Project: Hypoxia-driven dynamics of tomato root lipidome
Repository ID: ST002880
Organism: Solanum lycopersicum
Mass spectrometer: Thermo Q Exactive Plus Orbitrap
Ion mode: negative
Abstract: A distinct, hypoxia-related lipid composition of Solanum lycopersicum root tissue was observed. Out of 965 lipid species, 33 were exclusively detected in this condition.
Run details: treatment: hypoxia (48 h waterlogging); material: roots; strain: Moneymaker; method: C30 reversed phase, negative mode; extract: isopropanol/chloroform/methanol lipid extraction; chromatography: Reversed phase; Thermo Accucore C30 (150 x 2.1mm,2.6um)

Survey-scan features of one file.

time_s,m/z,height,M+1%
1448,184.8890,6.1e4,-
1449,142.9278,2.7e5,-
1449,160.9173,2.0e5,-
1449,200.8582,1.2e5,-
1449,330.8569,6.2e4,-
1452,134.8937,3.3e5,-
1452,112.9803,2.1e5,-
1452,113.0240,1.5e5,-
1452,112.9808,1.7e5,-
1452,158.9898,9.0e4,-
1453,112.9455,2.0e5,-
1453,146.9222,1.3e5,-
1454,149.9358,3.9e5,-
1454,212.8491,8.7e4,-
1455,210.8483,6.4e4,-
1456,134.8934,3.3e5,-
1456,209.8493,6.1e4,-
1456,206.8502,5.7e4,-
1456,113.0227,1.9e5,-
1458,113.0235,1.6e5,-
1458,112.9460,1.5e5,-
1460,146.9224,1.5e5,-
1463,113.9875,3.7e5,-
1463,861.6790,6.8e4,-
1466,859.6672,2.7e5,51
1466,112.9800,1.5e5,-
1466,667.5951,8.0e4,-
1470,112.9463,1.5e5,-
1471,899.7351,5.8e4,65
1472,134.8934,4.3e5,-
1472,113.9249,2.7e5,-
1472,112.9800,2.2e5,-
1472,112.9450,1.9e5,-
1472,333.8560,9.6e4,-
1472,740.6782,6.4e4,61
1473,117.9350,4.5e5,-
1473,189.9204,2.5e5,-
1473,113.0238,2.0e5,-
1473,200.8582,1.5e5,-
1473,145.9301,1.2e5,-
